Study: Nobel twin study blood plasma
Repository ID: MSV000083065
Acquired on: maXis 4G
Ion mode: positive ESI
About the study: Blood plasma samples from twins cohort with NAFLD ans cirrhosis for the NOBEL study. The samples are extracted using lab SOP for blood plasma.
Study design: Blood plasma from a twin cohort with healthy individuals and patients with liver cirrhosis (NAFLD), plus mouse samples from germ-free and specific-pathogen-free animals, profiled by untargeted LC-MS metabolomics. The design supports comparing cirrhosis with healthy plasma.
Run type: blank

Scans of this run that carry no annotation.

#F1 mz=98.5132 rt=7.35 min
• 87.006/100
• 88.005/19
• 96.011/94

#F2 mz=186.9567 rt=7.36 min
• 81.068/16
• 84.960/34
• 92.030/25
• 106.944/15
• 113.027/18
• 118.968/16
• 145.078/20
• 145.888/16
• 145.923/24
• 147.058/15
• 153.088/16
• 156.050/17
• 163.115/100
• 163.935/17
• 164.117/17
• 165.115/15
• 168.102/17
• 168.918/16
• 181.125/31
• 181.948/51
• 182.132/25
• 183.017/20

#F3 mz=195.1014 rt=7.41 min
• 95.051/18
• 121.029/71
• 123.042/15
• 123.076/19
• 128.967/14
• 131.010/16
• 135.046/100
• 137.057/16
• 137.098/36
• 138.064/25
• 139.062/19
• 143.999/14
• 149.054/16
• 152.956/15
• 152.974/18
• 153.953/20
• 160.096/24
• 167.073/71
• 168.075/14
• 170.973/16
• 171.957/12
• 172.986/18

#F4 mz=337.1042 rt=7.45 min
• 156.982/13
• 167.954/13
• 181.077/17
• 208.018/18
• 209.075/12
• 212.012/12
• 219.961/13
• 237.998/14
• 244.913/13
• 248.880/13
• 249.181/15
• 266.965/12
• 276.892/13
• 286.849/15
• 294.015/18
• 307.116/20
• 307.974/21
• 315.139/15
• 318.877/13
• 331.213/17
• 335.220/26
• 337.108/100

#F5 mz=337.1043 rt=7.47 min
• 119.088/10
• 125.057/11
• 131.002/36
• 151.001/17
• 155.003/15
• 204.848/12
• 206.959/12
• 237.040/13
• 241.054/11
• 259.061/9
• 273.929/12
• 277.145/11
• 279.101/11
• 303.304/12
• 305.047/12
• 307.081/10
• 320.062/11
• 327.991/12
• 331.215/11
• 334.373/12
• 335.219/20
• 337.105/100

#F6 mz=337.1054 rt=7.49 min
• 83.049/6
• 121.061/4
• 126.137/7
• 133.103/7
• 158.032/5
• 169.029/6
• 172.112/7
• 176.891/7
• 177.046/7
• 196.873/7
• 245.075/7
• 246.985/7
• 249.183/9
• 250.029/12
• 250.919/7
• 252.997/5
• 256.873/6
• 269.138/6
• 308.904/6
• 313.985/6
• 331.231/8
• 337.104/100

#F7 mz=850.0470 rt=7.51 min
• 170.991/4
• 175.992/6
• 205.208/5
• 228.915/5
• 232.918/4
• 245.937/5
• 299.927/5
• 326.913/4
• 341.037/4
• 403.005/4
• 403.911/4
• 452.946/4
• 477.871/4
• 494.044/4
• 619.017/4
• 655.984/4
• 675.979/5
• 766.434/4
• 808.002/100
• 809.007/16
• 810.020/5
• 850.039/14

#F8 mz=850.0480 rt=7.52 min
• 115.964/3
• 139.032/3
• 173.077/3
• 185.952/3
• 227.930/4
• 245.935/15
• 292.917/3
• 319.934/3
• 441.856/4
• 456.867/3
• 497.473/3
• 507.308/3
• 509.015/3
• 563.973/6
• 583.966/5
• 654.973/3
• 674.869/4
• 676.020/5
• 808.003/100
• 808.999/22
• 810.010/3
• 850.047/22

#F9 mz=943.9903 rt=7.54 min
• 118.981/13
• 169.020/12
• 216.947/12
• 265.142/15
• 334.940/17
• 349.151/13
• 389.049/15
• 390.958/12
• 415.949/12
• 438.851/12
• 470.726/13
• 480.051/11
• 482.750/11
• 494.987/12
• 568.799/16
• 648.432/13
• 693.918/18
• 724.211/12
• 748.570/12
• 786.131/15
• 848.992/12
• 943.994/100

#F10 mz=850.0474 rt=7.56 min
• 188.962/4
• 236.958/6
• 245.938/13
• 249.002/5
• 263.117/5
• 297.964/4
• 299.926/5
• 320.920/7
• 337.947/5
• 339.936/4
• 364.903/6
• 402.394/5
• 423.759/5
• 432.947/5
• 434.956/5
• 454.937/6
• 635.860/5
• 675.980/23
• 695.986/5
• 808.000/100
• 809.012/16
• 810.013/6

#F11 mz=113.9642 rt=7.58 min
• 90.947/17
• 91.003/26
• 100.960/14
• 101.006/12
• 103.040/10
• 108.009/12
• 109.010/10
• 111.995/14
• 113.964/100

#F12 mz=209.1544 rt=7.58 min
• 84.959/40
• 125.985/21
• 131.003/25
• 135.079/5
• 144.005/24
• 144.033/14
• 146.997/11
• 149.013/30
• 151.101/10
• 153.052/11
• 165.092/11
• 169.994/11
• 178.117/11
• 179.045/11
• 184.126/19
• 191.105/11
• 198.042/12
• 205.041/9
• 209.156/100
